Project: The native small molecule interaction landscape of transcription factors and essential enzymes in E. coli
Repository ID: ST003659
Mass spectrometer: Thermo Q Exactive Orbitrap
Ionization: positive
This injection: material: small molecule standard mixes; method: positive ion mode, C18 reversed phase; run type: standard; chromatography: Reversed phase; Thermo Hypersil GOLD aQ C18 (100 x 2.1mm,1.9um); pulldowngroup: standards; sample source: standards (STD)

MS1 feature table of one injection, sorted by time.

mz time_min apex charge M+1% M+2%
356.812 2.37 2.7e4 - - -
169.046 2.38 6.9e4 - - -
408.825 2.40 4.0e4 - - -
383.188 2.40 2.9e4 - - -
274.852 2.44 1.1e5 - - -
447.213 2.44 1.0e5 1 30 -
198.854 2.44 8.6e4 - - -
341.879 2.44 6.6e4 - - -
315.855 2.44 2.5e4 - - -
348.804 2.44 2.5e4 - - -
267.268 2.44 2.2e4 - - -
268.904 2.46 2.1e5 - - -
171.102 2.46 1.2e5 - - -
271.026 2.46 7.0e4 - - -
219.876 2.46 5.8e4 - - -
363.827 2.46 4.8e4 - - -
374.823 2.46 4.3e4 - - -
228.946 2.46 4.0e4 - - -
188.985 2.46 3.9e4 - - -
366.836 2.46 3.7e4 - - -
188.877 2.46 3.5e4 - - -
346.912 2.46 3.4e4 - - -
660.309 2.46 3.1e4 - - -
367.822 2.46 3.1e4 - - -
235.049 2.46 2.8e4 - - -
294.884 2.46 2.8e4 - - -
307.913 2.46 2.4e4 - - -
397.882 2.46 2.4e4 - - -
281.954 2.46 2.2e4 - - -
355.165 2.47 2.6e5 1 18 -
201.089 2.47 2.4e5 2 25 -
268.934 2.47 2.3e5 - - -
455.090 2.47 1.5e5 - - -
222.899 2.47 1.3e5 - - -
250.894 2.47 1.3e5 - - -
266.911 2.47 1.3e5 - - -
532.208 2.47 9.5e4 - - -
177.865 2.47 9.3e4 - - -
340.260 2.47 8.8e4 - - -
264.913 2.47 7.7e4 - - -
337.154 2.47 6.9e4 - - -
296.845 2.47 6.8e4 - - -
365.149 2.47 6.8e4 - - -
519.241 2.47 6.3e4 - - -
443.140 2.47 6.1e4 - - -
362.839 2.47 6.0e4 - - -
165.051 2.47 5.7e4 - - -
402.830 2.47 5.5e4 - - -
278.928 2.47 5.5e4 - - -
236.833 2.47 5.0e4 - - -
152.071 2.47 4.9e4 - - -
247.863 2.47 4.8e4 - - -
250.992 2.47 4.8e4 - - -
471.135 2.47 4.8e4 - - -
500.087 2.47 4.4e4 - - -
291.896 2.47 4.3e4 - - -
312.860 2.47 4.1e4 - - -
345.874 2.47 4.1e4 - - -
261.006 2.47 3.9e4 - - -
292.908 2.47 3.7e4 - - -
378.814 2.47 3.6e4 - - -
329.178 2.47 3.5e4 - - -
368.859 2.47 3.4e4 - - -
151.035 2.47 3.2e4 - - -
324.892 2.47 3.2e4 - - -
158.958 2.47 3.2e4 - - -
176.070 2.47 3.0e4 - - -
180.844 2.47 3.0e4 - - -
439.881 2.47 2.8e4 - - -
354.848 2.47 2.7e4 - - -
178.922 2.47 2.7e4 - - -
306.920 2.47 2.7e4 - - -
168.917 2.47 2.6e4 - - -
189.865 2.47 2.6e4 - - -
318.905 2.47 2.5e4 - - -
380.882 2.47 2.5e4 - - -
229.012 2.47 2.3e4 - - -
176.965 2.47 2.3e4 - - -
309.936 2.47 2.2e4 - - -
314.848 2.47 2.1e4 - - -
364.835 2.49 2.6e5 - - -
252.959 2.49 2.5e5 - - -
217.032 2.49 1.9e5 - - -
316.920 2.49 1.2e5 - - -
179.030 2.49 1.1e5 - - -
388.254 2.49 7.2e4 - - -
371.227 2.49 6.0e4 - - -
250.923 2.49 5.7e4 - - -
153.091 2.49 4.2e4 - - -
542.755 2.49 3.8e4 - - -
268.860 2.49 3.6e4 - - -
178.873 2.49 3.5e4 - - -
234.900 2.49 3.4e4 - - -
185.042 2.49 3.2e4 - - -
153.034 2.49 3.0e4 - - -
256.264 2.49 2.4e4 - - -
265.253 2.49 2.4e4 - - -
220.932 2.49 2.2e4 - - -
310.907 2.49 2.2e4 - - -
167.107 2.49 2.2e4 - - -
